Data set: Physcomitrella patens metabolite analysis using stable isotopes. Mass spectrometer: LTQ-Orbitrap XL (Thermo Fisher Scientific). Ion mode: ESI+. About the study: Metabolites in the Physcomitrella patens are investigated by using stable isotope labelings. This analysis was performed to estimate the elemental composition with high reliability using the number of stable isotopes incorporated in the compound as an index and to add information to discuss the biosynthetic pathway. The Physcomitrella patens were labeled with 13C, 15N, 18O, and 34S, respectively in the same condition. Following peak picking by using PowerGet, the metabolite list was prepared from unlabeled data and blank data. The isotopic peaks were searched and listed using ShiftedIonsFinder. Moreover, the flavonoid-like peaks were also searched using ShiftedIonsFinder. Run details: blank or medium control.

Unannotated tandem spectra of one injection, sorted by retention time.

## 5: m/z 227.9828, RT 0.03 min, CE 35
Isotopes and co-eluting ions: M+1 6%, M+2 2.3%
INTENSE [above 50% of base peak]: 186.9221

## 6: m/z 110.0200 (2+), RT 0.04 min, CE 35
INTENSE [above 50% of base peak]: 89.6619
MODERATE [15-50%]: 98.3723

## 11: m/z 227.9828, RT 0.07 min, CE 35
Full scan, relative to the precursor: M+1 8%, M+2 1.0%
INTENSE [above 50% of base peak]: 187.0330

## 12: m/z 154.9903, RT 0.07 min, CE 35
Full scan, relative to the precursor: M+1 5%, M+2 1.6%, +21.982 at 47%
INTENSE [above 50% of base peak]: 114.0529
MODERATE [15-50%]: 97.0432
FAINT [below 15%]: 111.0921

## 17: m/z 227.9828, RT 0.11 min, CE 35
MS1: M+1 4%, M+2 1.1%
INTENSE [above 50% of base peak]: 186.9813

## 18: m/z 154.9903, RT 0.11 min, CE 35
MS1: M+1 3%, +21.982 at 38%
INTENSE [above 50% of base peak]: 113.9943
MODERATE [15-50%]: 96.9820
FAINT [below 15%]: 110.9222

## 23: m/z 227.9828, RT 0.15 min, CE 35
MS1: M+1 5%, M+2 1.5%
INTENSE [above 50% of base peak]: 186.9582

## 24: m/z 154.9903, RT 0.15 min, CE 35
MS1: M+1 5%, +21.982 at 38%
INTENSE [above 50% of base peak]: 113.9451
MODERATE [15-50%]: 97.0238
FAINT [below 15%]: 110.9575

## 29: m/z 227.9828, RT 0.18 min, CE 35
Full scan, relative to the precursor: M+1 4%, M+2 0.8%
INTENSE [above 50% of base peak]: 186.9301

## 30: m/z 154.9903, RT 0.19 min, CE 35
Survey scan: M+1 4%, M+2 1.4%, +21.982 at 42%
INTENSE [above 50% of base peak]: 113.9966
MODERATE [15-50%]: 96.9679
FAINT [below 15%]: 110.9264

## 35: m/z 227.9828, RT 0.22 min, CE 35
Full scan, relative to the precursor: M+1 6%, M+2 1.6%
INTENSE [above 50% of base peak]: 186.9463

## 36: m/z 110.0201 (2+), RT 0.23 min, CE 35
INTENSE [above 50% of base peak]: 89.5921
MODERATE [15-50%]: 98.4283

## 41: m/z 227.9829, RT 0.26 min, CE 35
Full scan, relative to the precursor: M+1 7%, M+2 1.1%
INTENSE [above 50% of base peak]: 186.9657

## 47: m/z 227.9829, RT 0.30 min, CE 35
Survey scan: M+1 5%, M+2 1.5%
INTENSE [above 50% of base peak]: 186.9312

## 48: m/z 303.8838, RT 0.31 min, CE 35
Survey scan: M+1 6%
INTENSE [above 50% of base peak]: 262.8661
MODERATE [15-50%]: 280.9148
FAINT [below 15%]: 219.0108

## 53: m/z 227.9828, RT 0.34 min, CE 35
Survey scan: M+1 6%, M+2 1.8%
INTENSE [above 50% of base peak]: 186.9484

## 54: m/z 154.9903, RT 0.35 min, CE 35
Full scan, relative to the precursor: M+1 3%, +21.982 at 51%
INTENSE [above 50% of base peak]: 113.9424
MODERATE [15-50%]: 96.9982
FAINT [below 15%]: 110.9326

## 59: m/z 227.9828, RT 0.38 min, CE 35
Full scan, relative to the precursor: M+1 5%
INTENSE [above 50% of base peak]: 186.9794

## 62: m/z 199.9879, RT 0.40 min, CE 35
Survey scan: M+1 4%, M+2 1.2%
INTENSE [above 50% of base peak]: 159.0108
MODERATE [15-50%]: 158.1620
FAINT [below 15%]: 155.0785 159.9725

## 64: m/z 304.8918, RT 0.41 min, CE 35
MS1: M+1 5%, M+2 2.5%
INTENSE [above 50% of base peak]: 259.0205 263.8619
FAINT [below 15%]: 276.7526

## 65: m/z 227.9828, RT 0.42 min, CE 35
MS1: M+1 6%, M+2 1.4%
INTENSE [above 50% of base peak]: 186.9608

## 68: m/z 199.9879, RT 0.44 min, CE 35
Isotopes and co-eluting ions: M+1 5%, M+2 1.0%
INTENSE [above 50% of base peak]: 158.9896
FAINT [below 15%]: 158.0248 159.9743

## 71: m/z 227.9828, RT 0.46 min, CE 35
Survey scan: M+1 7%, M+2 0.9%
INTENSE [above 50% of base peak]: 186.9386

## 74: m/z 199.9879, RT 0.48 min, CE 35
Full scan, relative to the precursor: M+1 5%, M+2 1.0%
INTENSE [above 50% of base peak]: 159.0335
FAINT [below 15%]: 158.1313 159.9796

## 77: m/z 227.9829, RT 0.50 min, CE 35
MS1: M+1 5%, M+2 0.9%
INTENSE [above 50% of base peak]: 187.0477

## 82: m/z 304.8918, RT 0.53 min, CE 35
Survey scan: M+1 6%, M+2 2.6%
INTENSE [above 50% of base peak]: 258.9224 263.9051
FAINT [below 15%]: 276.7540 281.2988 281.8994

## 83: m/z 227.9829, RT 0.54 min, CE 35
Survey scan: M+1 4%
INTENSE [above 50% of base peak]: 186.9691

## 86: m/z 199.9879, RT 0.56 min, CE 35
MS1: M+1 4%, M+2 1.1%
INTENSE [above 50% of base peak]: 158.9731
FAINT [below 15%]: 155.0672 160.0273

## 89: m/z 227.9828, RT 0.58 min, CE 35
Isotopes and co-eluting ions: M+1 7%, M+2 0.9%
INTENSE [above 50% of base peak]: 186.9646

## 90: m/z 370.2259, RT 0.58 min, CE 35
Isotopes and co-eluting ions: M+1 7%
INTENSE [above 50% of base peak]: 328.9712
MODERATE [15-50%]: 311.3028 324.9691 351.9847
FAINT [below 15%]: 194.2510 282.2688 297.8375 310.0996 312.1305 324.2131 327.0702 329.9254 339.1595 346.1034 347.0680 347.8983 352.8300 358.0621

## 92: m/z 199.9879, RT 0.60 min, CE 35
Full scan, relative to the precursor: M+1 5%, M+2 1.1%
INTENSE [above 50% of base peak]: 159.0128
FAINT [below 15%]: 155.0922 158.0115 160.0746

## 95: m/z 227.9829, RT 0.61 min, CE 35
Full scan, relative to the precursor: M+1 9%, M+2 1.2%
INTENSE [above 50% of base peak]: 186.9291

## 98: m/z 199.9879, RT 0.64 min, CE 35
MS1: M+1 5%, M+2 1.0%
INTENSE [above 50% of base peak]: 159.0088
MODERATE [15-50%]: 158.1898
FAINT [below 15%]: 155.0211 160.0755

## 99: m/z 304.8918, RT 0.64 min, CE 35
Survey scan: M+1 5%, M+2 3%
INTENSE [above 50% of base peak]: 258.9261 263.8794
MODERATE [15-50%]: 276.7374
FAINT [below 15%]: 281.7191

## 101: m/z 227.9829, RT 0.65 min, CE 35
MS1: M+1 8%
INTENSE [above 50% of base peak]: 186.9659

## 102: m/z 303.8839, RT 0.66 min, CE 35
INTENSE [above 50% of base peak]: 262.8761
MODERATE [15-50%]: 280.7352

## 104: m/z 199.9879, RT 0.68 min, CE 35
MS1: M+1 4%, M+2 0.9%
INTENSE [above 50% of base peak]: 159.0135
MODERATE [15-50%]: 158.1339
FAINT [below 15%]: 155.0381 160.0468

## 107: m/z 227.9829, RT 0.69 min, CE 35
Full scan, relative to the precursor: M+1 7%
INTENSE [above 50% of base peak]: 186.9195

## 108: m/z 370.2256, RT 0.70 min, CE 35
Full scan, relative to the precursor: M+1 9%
INTENSE [above 50% of base peak]: 311.2100 328.8558
MODERATE [15-50%]: 324.0834 325.1479 346.8639 351.8968
FAINT [below 15%]: 268.9681 280.3513 282.3138 296.3007 307.0551 309.7969 312.2736 327.0913 327.9249 330.2125 342.0912 345.6937 352.9951 353.9104 354.8324 356.0316

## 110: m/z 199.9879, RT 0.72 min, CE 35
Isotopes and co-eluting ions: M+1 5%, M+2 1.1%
INTENSE [above 50% of base peak]: 158.9791
MODERATE [15-50%]: 158.2076
FAINT [below 15%]: 155.0637 159.9881

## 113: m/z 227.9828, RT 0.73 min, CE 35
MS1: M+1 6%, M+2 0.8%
INTENSE [above 50% of base peak]: 186.9642

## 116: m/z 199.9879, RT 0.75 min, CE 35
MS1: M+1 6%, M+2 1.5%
INTENSE [above 50% of base peak]: 159.1261
FAINT [below 15%]: 158.1024

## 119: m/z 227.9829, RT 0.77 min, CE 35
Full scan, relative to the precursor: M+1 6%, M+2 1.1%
INTENSE [above 50% of base peak]: 186.9487

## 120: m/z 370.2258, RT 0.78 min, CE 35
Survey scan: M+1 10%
INTENSE [above 50% of base peak]: 311.2500 328.9290
MODERATE [15-50%]: 323.9629 346.7450
FAINT [below 15%]: 227.1737 279.8057 283.2000 297.8831 310.0926 313.9172 325.0090 327.7481 329.7889 333.8767 334.9540 341.9603 350.1871 352.8595 354.9886 355.6582

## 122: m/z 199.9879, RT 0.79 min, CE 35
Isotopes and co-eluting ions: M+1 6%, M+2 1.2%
INTENSE [above 50% of base peak]: 158.9863
FAINT [below 15%]: 158.0185 160.0059

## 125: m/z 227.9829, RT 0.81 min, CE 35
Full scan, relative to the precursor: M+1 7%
INTENSE [above 50% of base peak]: 186.9307

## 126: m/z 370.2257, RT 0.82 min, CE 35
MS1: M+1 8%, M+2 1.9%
INTENSE [above 50% of base peak]: 328.8911
MODERATE [15-50%]: 311.2475 324.8021 349.9719 351.9275
FAINT [below 15%]: 241.1987 283.0232 295.9024 298.1057 306.9002 307.8324 310.1465 312.3702 323.7695 326.7662 330.3176 346.6723 351.3058 353.1291 354.2547 355.0318 358.0947

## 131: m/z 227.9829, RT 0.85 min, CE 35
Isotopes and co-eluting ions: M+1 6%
INTENSE [above 50% of base peak]: 186.9323

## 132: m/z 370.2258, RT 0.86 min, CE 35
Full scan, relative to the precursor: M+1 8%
INTENSE [above 50% of base peak]: 328.9839
MODERATE [15-50%]: 279.9405 311.1805 324.1860 325.1769 328.1877 347.1599 351.8705 352.9020
FAINT [below 15%]: 242.0304 244.3056 283.0027 289.9802 307.3823 310.3013 312.1185 329.9898 338.2404 341.9703 354.0328 355.1574 356.0132

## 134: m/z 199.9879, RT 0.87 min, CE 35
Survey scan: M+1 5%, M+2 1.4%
INTENSE [above 50% of base peak]: 159.0167
MODERATE [15-50%]: 158.1762
FAINT [below 15%]: 155.1236 160.0399

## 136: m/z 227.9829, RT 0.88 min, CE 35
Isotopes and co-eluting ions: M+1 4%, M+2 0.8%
INTENSE [above 50% of base peak]: 186.9873

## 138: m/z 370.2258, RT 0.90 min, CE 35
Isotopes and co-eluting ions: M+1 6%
INTENSE [above 50% of base peak]: 328.9913
MODERATE [15-50%]: 311.3360 324.9605 346.9598 351.8266 353.0246
FAINT [below 15%]: 194.2472 279.9393 297.8911 308.1430 310.1673 312.2141 322.2410 323.8382 327.1068 328.0762 330.0045 334.8977 337.8761 346.1636

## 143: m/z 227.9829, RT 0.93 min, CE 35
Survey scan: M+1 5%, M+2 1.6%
INTENSE [above 50% of base peak]: 186.9365

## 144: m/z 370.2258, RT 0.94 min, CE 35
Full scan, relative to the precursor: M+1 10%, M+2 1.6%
INTENSE [above 50% of base peak]: 329.0305
MODERATE [15-50%]: 311.2488 312.2670 324.0220 325.0736 351.8770 353.1092 354.9697
FAINT [below 15%]: 217.1951 261.9110 280.0730 283.2043 289.9283 298.8246 325.9449 327.8705 330.0208 334.9120 339.8470 346.8084 349.7340 364.0870

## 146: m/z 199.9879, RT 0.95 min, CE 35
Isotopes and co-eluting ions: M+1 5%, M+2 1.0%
INTENSE [above 50% of base peak]: 159.0216
FAINT [below 15%]: 158.1062 159.9596

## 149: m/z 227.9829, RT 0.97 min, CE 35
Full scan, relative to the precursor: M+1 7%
INTENSE [above 50% of base peak]: 186.9329

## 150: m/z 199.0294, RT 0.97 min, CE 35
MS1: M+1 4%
INTENSE [above 50% of base peak]: 158.0070
FAINT [below 15%]: 100.0337 153.1243

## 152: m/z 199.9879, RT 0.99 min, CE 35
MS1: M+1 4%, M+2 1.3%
INTENSE [above 50% of base peak]: 159.0270
MODERATE [15-50%]: 158.1374
FAINT [below 15%]: 159.9664

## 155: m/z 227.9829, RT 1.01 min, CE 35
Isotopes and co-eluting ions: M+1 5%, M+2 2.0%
INTENSE [above 50% of base peak]: 187.0607

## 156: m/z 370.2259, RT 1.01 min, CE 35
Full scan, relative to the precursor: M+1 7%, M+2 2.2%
INTENSE [above 50% of base peak]: 328.8645
MODERATE [15-50%]: 311.1534 325.0521 330.0615 346.9386 352.0448 354.9194
FAINT [below 15%]: 280.0437 282.1400 283.1498 297.9335 300.0406 308.1139 310.2766 315.9400 324.0063 327.0972 340.7810 341.8634 346.1658 350.8599 353.1742

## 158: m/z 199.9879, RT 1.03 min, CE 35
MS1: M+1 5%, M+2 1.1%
INTENSE [above 50% of base peak]: 158.9968
FAINT [below 15%]: 154.9760 157.9894 160.0118

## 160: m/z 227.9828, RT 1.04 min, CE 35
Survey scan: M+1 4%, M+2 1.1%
INTENSE [above 50% of base peak]: 186.9098

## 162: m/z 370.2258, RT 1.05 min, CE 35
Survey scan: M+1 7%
INTENSE [above 50% of base peak]: 328.9866
MODERATE [15-50%]: 283.1801 311.2002 312.2946 325.0784 328.3172 346.7504 351.8893
FAINT [below 15%]: 198.0661 255.1283 280.0182 307.0832 310.0181 324.0408 326.0839 330.0816 340.9607 345.6659 350.1584 352.9284 354.8691 359.4227
